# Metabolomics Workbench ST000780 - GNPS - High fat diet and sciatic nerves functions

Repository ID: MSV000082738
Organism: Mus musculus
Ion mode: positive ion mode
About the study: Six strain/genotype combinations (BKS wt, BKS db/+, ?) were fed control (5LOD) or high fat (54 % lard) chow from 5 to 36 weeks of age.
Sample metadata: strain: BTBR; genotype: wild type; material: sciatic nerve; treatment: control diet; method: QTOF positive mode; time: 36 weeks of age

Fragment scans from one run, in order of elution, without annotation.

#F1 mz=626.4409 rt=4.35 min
strong (>30%): 626.4420
medium (5-30%): 159.0823 219.0982 219.1102 219.1765 275.1636 331.2318 385.1624 441.2228 497.2979
weak (<5%): 201.0801 201.0936 215.1418 217.0890 237.0884 238.0940 257.1568 331.2126 385.1765 431.4231 432.1153 432.3969 497.2800 522.2910 528.3967 528.4178

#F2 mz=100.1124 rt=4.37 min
strong (>30%): 55.0571 83.0872 100.1139
weak (<5%): 53.0408

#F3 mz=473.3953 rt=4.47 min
strong (>30%): 59.0621 195.0346 237.0814 473.3974
medium (5-30%): 116.9682 279.0921 414.2688
weak (<5%): 301.1261

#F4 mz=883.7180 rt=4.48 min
strong (>30%): 599.4355 866.6843 883.7161
medium (5-30%): 175.1308 233.1733 349.2556
weak (<5%): 117.0903 291.2127 407.3045 465.3498 541.4017 866.7457

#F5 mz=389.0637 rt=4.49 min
strong (>30%): 195.0358
medium (5-30%): 116.9680 371.0539 389.0680
weak (<5%): 134.9788 152.9884

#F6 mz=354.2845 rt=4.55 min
strong (>30%): 103.0755 354.2801
medium (5-30%): 59.0500 87.0429 119.0691 163.1341 175.1300 175.1447 294.0044 319.2632 337.2722 337.2917 337.3145
weak (<5%): 55.0625 89.0630 105.0842 145.1205 232.9709 233.9856

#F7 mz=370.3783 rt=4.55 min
strong (>30%): 59.0628 227.1346 352.0345 353.2249
medium (5-30%): 121.1021

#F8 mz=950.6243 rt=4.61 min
strong (>30%): 259.1690 950.6293
medium (5-30%): 803.4696 859.5225 897.5828 915.5991
weak (<5%): 203.1062 471.2355 527.2917 545.3097 613.2468 637.4031 691.3433 747.4014 785.4543 841.4766 841.5220 841.5620 859.5519

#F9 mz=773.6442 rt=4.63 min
strong (>30%): 436.3090 773.6420
medium (5-30%): 376.2869
weak (<5%): 184.0740 419.3154

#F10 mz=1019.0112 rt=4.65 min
strong (>30%): 344.3498 681.6827
medium (5-30%): 1019.0157
weak (<5%): 343.3463

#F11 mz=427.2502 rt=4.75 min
strong (>30%): 427.2493
medium (5-30%): 164.9888 179.0021 247.0634
weak (<5%): 125.1415 135.0322 180.9762 195.0004 204.9716 261.0793 263.0579 329.1391 355.8794

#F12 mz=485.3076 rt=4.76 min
strong (>30%): 351.2558
medium (5-30%): 369.2668 425.2955
weak (<5%): 85.0281 214.9889 351.3391 407.2924

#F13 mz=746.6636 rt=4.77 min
strong (>30%): 360.3239 409.3270
medium (5-30%): 184.0725
weak (<5%): 125.1084 479.2452 479.2869 508.3109 605.5423 605.5666 621.3002

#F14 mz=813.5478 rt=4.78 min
strong (>30%): 813.5428
medium (5-30%): 184.0736 338.2816 796.5219
weak (<5%): 86.0982 125.0008 132.9638 185.0554 193.0219 193.0546 208.0056 264.2645 311.2515 337.2741 361.2805 362.2759 409.3300 536.4921 622.3156 628.5169 628.5371 643.2695 643.2922 651.5026 698.5505 698.5704 778.4953 778.5096 795.5950 795.6439 795.6746 795.7025 796.4710 796.5865

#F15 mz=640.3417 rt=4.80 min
strong (>30%): 623.3138
medium (5-30%): 454.1258 455.1294 510.1886 511.1914 566.2511 567.2536 622.3120 640.3415
weak (<5%): 223.0530 224.0565 272.2099 279.1155 280.1184 335.1775 336.1817 337.1844 509.1851

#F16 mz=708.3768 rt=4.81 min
strong (>30%): 708.3763
medium (5-30%): 88.0776 621.3079
weak (<5%): 509.1841 565.2477 706.0963

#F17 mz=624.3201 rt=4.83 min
strong (>30%): 624.3162
medium (5-30%): 511.1882 512.1927 568.2558
weak (<5%): 160.0847 193.0421 215.1673 223.0512 224.0582 225.0516 243.0697 271.2072 272.2074 273.2138 274.2181 279.1171 280.1170 281.1217 282.1182 335.1848 336.1791 337.1806 338.1870 399.0534 434.1540 435.1612 436.1656 454.1208 455.1250 456.1309 510.1869 566.2266 567.2388 567.2559

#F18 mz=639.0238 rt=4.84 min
strong (>30%): 510.1867 621.3065 622.3093
medium (5-30%): 223.0520 279.1144 335.1768 336.1802 453.1214 454.1246 509.1827 565.2450 566.2486
weak (<5%): 224.0542 271.2055 272.2092 280.1179 397.0585

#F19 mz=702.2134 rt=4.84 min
strong (>30%): 341.0169 355.0676 371.1001 429.0870 445.1194 643.2912 702.2088
medium (5-30%): 223.0626 267.0003 281.0510 297.0819 644.2930 667.1754
weak (<5%): 73.0484 147.0650 149.0465 207.0344 221.0848 315.0940 326.9816 359.0272 415.0374 463.1301 503.1060 519.1337 685.1812

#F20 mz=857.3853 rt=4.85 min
strong (>30%): 237.0826 857.3770
medium (5-30%): 195.0361 672.5040
weak (<5%): 116.9678 643.2949 671.4962

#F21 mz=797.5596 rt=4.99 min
strong (>30%): 682.5563 700.5679 780.5228
medium (5-30%): 264.2678 502.4998 520.5046 797.5654
weak (<5%): 381.2979 485.3600 538.5138 762.5138

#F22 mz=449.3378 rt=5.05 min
strong (>30%): 59.0628 449.3445
medium (5-30%): 116.9696 195.0335 254.9941 262.8345 329.0231 368.3418 388.9663 431.0128
weak (<5%): 255.0156 346.9243 408.3722 431.0516 431.3564

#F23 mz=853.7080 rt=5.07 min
strong (>30%): 541.3941 836.6760 853.7061
medium (5-30%): 175.1301 233.1768 576.5084
weak (<5%): 117.0927 286.9905 349.2561 541.4337 836.5380

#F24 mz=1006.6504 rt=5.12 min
strong (>30%): 1006.6550
medium (5-30%): 623.5062 653.2535 709.3185 765.3829 821.4414 944.4677
weak (<5%): 259.1669 321.1337 365.9511 415.1751 458.4228 487.1971 525.2352 543.2562 563.2308 599.2957 599.3151 599.3339 623.4842 635.2385 653.2744 655.3787 663.4883 691.3115 711.4412 731.4358 747.3694 747.3834 781.3872 803.4408 843.5059 877.4896 877.5317 943.4636 944.4009

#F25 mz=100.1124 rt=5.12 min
strong (>30%): 55.0573 83.0877 100.1145
weak (<5%): 53.0427

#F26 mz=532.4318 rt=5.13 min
strong (>30%): 100.1142 195.0345 532.4395
medium (5-30%): 59.0623 83.0849 100.1209 116.9697 195.0574 196.0445 341.3083
weak (<5%): 100.0882

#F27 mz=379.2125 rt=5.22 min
strong (>30%): 149.0238 195.0282 214.9515 214.9655 279.0936 280.1003
medium (5-30%): 101.0553 121.0292 154.9448 174.1277 185.0921 232.9635 256.9679 258.9758 275.0079

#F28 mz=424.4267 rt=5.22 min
strong (>30%): 59.0625 424.4251
medium (5-30%): 149.0229 407.2657 407.3393
weak (<5%): 89.0585 100.1116 133.0804 239.1433 389.1375 407.3134

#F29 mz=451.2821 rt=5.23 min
strong (>30%): 59.0623 390.9628 451.2760
medium (5-30%): 57.0715 149.0233 149.0384 150.0316 195.0339 300.2693 434.3204 434.3419 434.3514
weak (<5%): 71.0853 116.9687 128.1553 195.0467

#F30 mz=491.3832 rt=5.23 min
strong (>30%): 59.0613 491.3860
medium (5-30%): 100.1085 195.0338 297.2517 456.3738
weak (<5%): 117.0377

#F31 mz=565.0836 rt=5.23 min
strong (>30%): 371.0524
medium (5-30%): 195.0355 310.9981 329.0049 565.0862
weak (<5%): 116.9700 294.9987 353.0528 369.8625

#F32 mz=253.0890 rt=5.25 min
strong (>30%): 59.0629 116.9683 195.0363
medium (5-30%): 134.9786 253.0889
weak (<5%): 88.9378 114.9521 152.9890

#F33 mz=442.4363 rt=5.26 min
strong (>30%): 59.0624 442.4358
medium (5-30%): 425.3504
weak (<5%): 100.1156 155.0137 196.0414

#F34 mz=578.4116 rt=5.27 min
strong (>30%): 195.0351
medium (5-30%): 116.9678 578.4111
weak (<5%): 152.9935 461.4005

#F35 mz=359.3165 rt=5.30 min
strong (>30%): 256.9592 342.0972
medium (5-30%): 195.0340 216.0368 229.0425 239.2340 257.9708 257.9878 274.9805 298.9625 341.3128
weak (<5%): 83.0847 97.1039 116.9650 267.2735 267.2873

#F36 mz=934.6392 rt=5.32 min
strong (>30%): 749.4232 934.6339
medium (5-30%): 415.1744 471.2365 527.2991 563.2260 581.2373 583.3608 619.2874 637.2985 639.4235 675.3512 693.3613 731.4128 805.4868 861.5429
weak (<5%): 219.1749 787.4738 843.5405 899.6031 917.6085 931.6366

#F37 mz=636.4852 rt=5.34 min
strong (>30%): 365.2310 619.4545 636.4855
medium (5-30%): 184.0794 521.4345
weak (<5%): 59.0643 177.1327 217.0192 263.1920 273.1721 273.1908 291.2033 383.2592 590.4802 592.4572 619.5270

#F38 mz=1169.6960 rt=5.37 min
strong (>30%): 253.0886 975.6583
medium (5-30%): 195.0354

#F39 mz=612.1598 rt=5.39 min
strong (>30%): 223.0639 281.0499 297.0813 355.0693 612.1649
medium (5-30%): 207.0309 267.0005 299.0594 371.1028 373.0775 457.0049 577.1880 595.1445
weak (<5%): 225.0447 265.0178 487.0522 487.0757 505.0784 594.4708

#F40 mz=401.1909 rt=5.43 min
strong (>30%): 401.1923
medium (5-30%): 289.0715 340.3582 341.3583 343.2975 370.7557 371.2593
weak (<5%): 59.0674 102.0966 149.0209 162.9442 195.0322 281.9599 296.9540 314.9734 341.0897 341.3908 343.0618 343.0971 361.7500 365.3484 373.3143 384.3569
